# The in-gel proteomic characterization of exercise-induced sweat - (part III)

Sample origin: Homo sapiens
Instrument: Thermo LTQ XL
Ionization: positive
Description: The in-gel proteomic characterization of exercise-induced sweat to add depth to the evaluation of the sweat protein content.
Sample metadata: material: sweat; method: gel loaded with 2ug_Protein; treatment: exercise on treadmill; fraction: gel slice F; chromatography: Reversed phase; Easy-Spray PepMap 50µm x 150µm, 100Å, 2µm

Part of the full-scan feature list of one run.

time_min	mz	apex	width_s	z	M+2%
44.87	1117.378	3.1e4	169	-	-
44.87	932.815	2.9e4	61	-	-
44.87	1120.564	2.9e4	109	-	-
44.87	1117.579	2.7e4	85	-	-
44.87	758.414	2.7e4	77	-	-
44.87	973.479	2.4e4	69	-	-
44.87	1001.496	2.4e4	99	-	-
44.87	961.295	2.2e4	65	-	-
44.99	1114.505	6.6e4	45	-	-
44.99	859.995	6.3e4	45	-	-
44.99	892.405	4.1e4	53	-	-
44.99	1107.575	4.1e4	77	-	-
44.99	921.978	3.8e4	93	-	-
44.99	1139.341	2.5e4	133	-	-
44.99	858.684	2.5e4	125	2	-
44.99	865.790	1.9e4	61	-	-
44.99	496.263	1.8e4	137	-	-
45.12	855.658	6.5e4	53	-	-
45.12	850.658	6.4e4	53	-	-
45.12	992.712	5.1e4	53	-	-
45.12	794.573	4.9e4	45	-	-
45.12	952.451	4.8e4	38	2	-
45.12	952.700	4.6e4	53	-	-
45.12	1202.239	4.3e4	77	-	-
45.12	794.375	4.2e4	29	-	-
45.12	898.458	3.2e4	77	-	-
45.12	918.305	3.0e4	53	-	-
45.12	846.905	2.9e4	53	-	-
45.12	934.312	2.0e4	61	-	-
45.12	858.435	1.5e4	69	2	-
45.24	794.971	4.7e4	38	-	-
45.24	1010.980	3.0e4	157	-	-
45.24	936.985	2.5e4	53	2	-
45.38	809.066	2.6e4	40	-	-
45.50	891.451	7.3e4	32	-	-
45.50	722.347	5.6e4	47	-	-
45.50	926.146	4.0e4	113	-	-
45.50	934.478	2.9e4	94	-	-
45.50	649.594	2.2e4	96	-	-
45.63	1036.304	6.2e4	32	-	-
